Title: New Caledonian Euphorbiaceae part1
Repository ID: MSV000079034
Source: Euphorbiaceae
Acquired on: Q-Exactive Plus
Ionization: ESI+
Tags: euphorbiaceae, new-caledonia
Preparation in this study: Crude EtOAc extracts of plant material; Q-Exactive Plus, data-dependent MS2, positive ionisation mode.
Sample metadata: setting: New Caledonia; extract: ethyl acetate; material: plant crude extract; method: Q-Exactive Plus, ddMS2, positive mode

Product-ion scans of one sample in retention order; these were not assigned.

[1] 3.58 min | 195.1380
55.055/10
67.055/54
69.070/17
79.055/26
81.034/20
81.070/100
83.050/18
83.086/13
84.081/25
91.054/32
93.070/63
95.086/46
97.065/17
105.070/11
107.086/39
111.080/9
117.070/17
121.065/11
121.101/12
131.086/18
133.101/45
135.081/13
135.117/61
149.132/21
159.117/22
177.091/8
177.127/22
195.138/23

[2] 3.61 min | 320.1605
63.971/15
67.055/10
69.070/8
81.070/8
84.081/33
95.086/8
107.086/9
121.101/8
126.102/9
175.086/8
176.081/61
178.061/6
178.097/13
190.097/7
192.113/24
202.097/10
206.128/7
208.107/6
218.092/100
219.095/8
220.108/55
222.087/8
230.165/25
256.144/6
258.160/14
264.097/20
274.154/22
302.148/6

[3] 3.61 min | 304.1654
64.088/2
81.070/2
84.081/3
108.081/2
109.076/5
110.060/3
135.055/2
136.075/2
152.070/5
154.086/5
164.070/2
168.102/7
176.081/2
182.081/11
193.097/2
199.123/5
204.113/3
206.129/2
227.117/3
234.123/15
244.144/100
245.147/8
258.123/14
272.139/34
273.144/6
274.154/10
276.171/8
304.165/58

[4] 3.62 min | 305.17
84.081/3
108.081/2
109.076/6
110.060/3
135.055/2
152.070/5
154.086/6
168.102/7
176.082/3
182.081/12
193.097/2
199.123/6
204.113/3
206.129/3
227.118/3
234.123/16
235.127/4
244.144/100
245.147/27
246.160/3
258.123/14
259.126/4
272.139/31
273.143/12
274.154/11
275.158/3
276.170/7
305.168/18

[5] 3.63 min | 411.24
109.076/9
110.080/3
126.103/2
176.118/1
204.113/100
205.116/100
206.130/28
207.132/29
208.134/3

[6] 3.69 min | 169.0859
55.055/15
57.070/2
67.055/6
69.034/5
69.070/8
79.055/18
81.070/64
83.050/12
85.065/2
91.055/10
95.049/11
95.086/2
97.065/5
105.070/6
107.086/23
109.065/100
110.073/16
117.960/4
123.081/4
125.096/4
127.075/7
128.951/5
137.060/63
141.054/3
141.091/99
142.094/4
155.070/6
169.086/53

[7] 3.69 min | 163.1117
55.019/3
55.055/3
69.034/15
72.938/3
79.055/6
81.070/3
83.050/4
84.960/11
91.055/5
93.070/35
100.025/3
105.070/11
107.086/99
108.089/4
113.964/12
117.070/5
119.086/13
121.065/5
121.101/38
121.957/3
123.080/2
130.078/4
131.974/3
135.081/6
135.117/100
136.120/3
145.101/47
163.112/77

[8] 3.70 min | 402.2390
81.070/5
84.081/16
93.070/2
126.103/12
152.082/5
164.082/2
204.113/6
206.130/6
208.144/2
228.113/9
230.129/89
231.132/5
242.129/5
244.144/10
254.129/5
256.144/9
258.124/11
270.124/4
272.139/2
338.222/11
348.207/22
349.209/2
356.235/7
366.217/100
367.222/9
384.227/44
385.231/5
402.236/10

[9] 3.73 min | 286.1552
67.054/2
81.070/2
84.080/5
109.075/2
109.101/2
110.059/1
126.102/2
178.097/3
192.113/5
200.117/1
206.129/2
208.144/3
218.092/2
227.118/5
228.112/4
230.165/26
231.168/1
241.133/4
242.129/1
243.136/76
244.144/22
254.117/1
258.160/65
259.164/4
267.210/1
268.146/3
271.131/4
286.155/100

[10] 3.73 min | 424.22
109.076/2
172.087/2
200.082/2
206.129/21
207.132/5
218.092/100
219.095/23

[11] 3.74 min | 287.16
67.055/3
84.081/5
109.076/2
126.102/2
164.118/2
178.097/3
190.097/2
192.113/9
200.117/2
208.144/6
218.092/5
226.110/2
227.117/7
228.113/7
230.165/36
231.168/10
241.133/5
242.131/2
243.136/100
244.141/44
245.147/7
246.123/3
258.160/73
259.163/26
268.144/4
271.131/4
272.137/2
287.158/44

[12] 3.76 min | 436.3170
58.066/7
63.999/3
64.003/13
67.055/2
69.070/2
79.055/9
81.070/7
84.081/13
93.070/9
95.086/5
105.070/4
107.086/34
109.102/5
119.086/5
121.101/6
125.097/4
126.102/100
133.101/6
135.117/2
142.097/6
144.113/16
152.082/4
208.145/6
222.124/4
258.160/4
275.200/6
418.306/9
436.317/47

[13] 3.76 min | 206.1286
67.055/5
81.070/2
83.086/2
84.081/7
91.055/2
93.070/2
95.060/2
95.086/2
107.086/2
109.076/10
110.060/5
110.079/2
115.964/5
123.055/2
126.102/2
135.117/2
136.087/2
140.082/7
149.132/3
161.107/11
165.127/2
178.097/2
178.133/5
187.111/2
189.102/6
190.097/3
192.112/2
206.128/100

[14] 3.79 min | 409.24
84.081/3
109.076/8
126.103/4
152.081/1
164.082/24
176.118/1
204.113/100
205.116/5
206.129/32
207.132/1
208.144/3
226.155/1
246.160/16
247.163/1
273.171/1
284.140/3
339.193/1
381.240/3
409.234/22

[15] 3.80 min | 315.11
64.074/2
284.055/100
285.058/32
286.060/2
299.078/42
300.082/16
301.085/1

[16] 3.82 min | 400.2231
55.055/1
57.070/1
67.055/1
71.086/1
81.070/1
84.081/4
93.070/1
101.060/1
109.076/1
110.060/1
111.044/1
126.103/5
152.081/1
164.081/2
206.129/1
213.102/2
230.129/31
231.131/2
274.153/1
316.165/5
334.176/2
365.185/3
382.212/23
383.193/4
384.194/1
400.222/100

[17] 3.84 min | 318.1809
67.055/1
81.070/1
84.081/4
107.086/1
109.065/1
109.076/1
126.103/1
202.097/16
206.128/9
214.133/3
216.149/1
228.149/3
229.157/5
230.165/5
234.123/6
243.136/3
244.144/8
246.159/1
258.160/29
259.163/2
260.140/2
262.118/6
268.144/2
286.155/19
287.158/2
290.185/1
300.171/2
318.181/100

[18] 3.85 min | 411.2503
84.081/2
126.103/4
149.071/11
150.075/1
161.094/1
166.097/6
176.118/13
177.122/2
180.113/1
190.134/3
192.113/2
204.113/4
206.129/56
207.132/11
208.145/2
218.129/100
219.132/22
232.145/2
246.160/5
247.165/2
258.160/6
259.163/1
286.154/6
287.159/1
300.182/1
328.176/2
383.255/2
411.250/53

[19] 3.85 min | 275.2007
55.055/22
67.055/33
69.070/22
79.055/18
81.070/39
83.086/15
91.055/47
93.070/25
95.086/30
105.070/82
107.050/13
107.086/34
110.060/14
119.086/65
121.101/18
131.086/28
133.101/100
135.081/19
135.117/12
137.060/31
145.101/37
147.117/84
149.096/11
159.116/23
161.132/20
173.132/17
257.189/12
275.200/80

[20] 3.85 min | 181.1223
55.055/11
57.071/7
67.055/4
69.070/3
81.070/8
83.050/6
93.070/13
95.086/15
97.065/3
107.086/27
109.101/3
110.060/6
110.072/5
111.044/52
111.081/4
116.972/5
121.064/3
121.101/14
123.081/3
125.060/16
135.080/11
135.117/39
139.075/7
145.101/17
152.082/4
153.127/4
163.112/31
181.122/100

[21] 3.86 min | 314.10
67.054/1
84.081/11
109.076/3
110.060/3
110.071/1
126.103/3
152.082/4
190.108/1
200.117/2
243.136/1
253.073/2
269.068/9
281.068/1
284.055/57
285.060/4
299.079/100
300.082/6
314.102/25

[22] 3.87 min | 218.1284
67.055/1
84.081/2
94.065/3
107.049/19
109.076/1
110.060/1
119.085/3
121.076/5
122.060/2
131.085/2
132.045/5
133.101/3
148.112/4
149.071/91
150.075/6
157.101/1
159.116/3
160.087/1
161.095/26
173.107/2
175.111/6
176.083/2
176.106/12
176.119/85
177.122/5
190.134/19
203.105/3
218.129/100

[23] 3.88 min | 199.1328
55.055/9
55.935/5
57.071/10
69.070/3
74.097/17
81.070/6
83.049/6
85.065/7
93.070/10
95.086/11
106.992/2
107.086/17
111.044/100
111.080/7
125.002/3
125.060/24
128.951/21
135.080/14
135.117/19
135.945/7
139.075/5
145.101/15
146.961/9
153.127/4
153.956/3
157.101/6
163.111/19
181.122/9

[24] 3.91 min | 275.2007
55.055/18
67.055/23
69.070/23
79.055/19
81.070/33
83.086/17
91.055/41
93.070/28
95.086/26
105.070/79
107.049/9
107.086/31
109.102/12
117.070/8
119.086/73
121.101/16
131.086/23
133.101/100
135.080/8
135.117/9
145.101/33
147.117/79
149.096/10
159.117/21
161.132/21
173.132/12
257.190/12
275.200/97

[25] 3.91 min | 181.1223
55.055/14
57.071/11
67.055/4
79.055/5
81.070/8
83.050/8
93.070/17
95.086/18
107.086/30
109.065/4
110.060/11
111.044/65
111.081/4
113.060/4
116.972/9
121.065/5
121.101/14
123.080/5
125.060/23
135.080/16
135.117/45
139.075/8
145.101/19
152.081/5
153.128/4
163.112/33
174.985/4
181.122/100

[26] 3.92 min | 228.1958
55.055/21
67.055/33
69.070/20
71.050/3
79.055/5
81.070/44
83.086/35
85.065/7
91.054/3
93.070/11
95.086/100
97.065/6
97.101/22
99.081/5
107.085/6
109.101/61
111.080/6
119.086/12
121.101/3
123.117/8
133.101/16
137.096/6
147.117/7
151.148/3
175.148/18
193.159/3
210.186/5
212.065/11

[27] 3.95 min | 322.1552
67.055/1
241.097/2
255.113/1
256.108/9
257.111/1
277.133/5
279.112/3
293.130/1
295.144/1
305.128/26
306.131/3
307.131/1
322.155/100

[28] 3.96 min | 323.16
67.055/5
223.086/2
241.097/6
242.101/1
255.113/2
256.108/30
257.111/7
277.133/14
278.136/5
279.112/9
280.114/3
293.128/2
295.143/2
305.128/75
306.131/26
307.132/3
323.158/100

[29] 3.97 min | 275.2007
55.055/18
67.055/19
69.071/19
79.055/19
81.070/35
83.086/18
91.055/41
93.070/26
95.086/25
105.070/83
107.049/7
107.086/21
109.102/14
117.070/11
119.086/69
121.101/13
131.086/18
133.101/100
135.117/10
145.101/25
147.117/66
149.096/10
159.117/22
161.133/20
163.112/8
173.132/12
257.190/8
275.201/77

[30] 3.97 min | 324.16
67.055/5
224.091/2
242.101/5
256.109/10
257.112/32
258.114/6
277.132/2
278.137/16
279.140/3
280.117/10
281.117/2
294.133/2
296.147/3
305.126/2
306.132/100
307.135/23
308.135/4
324.162/92
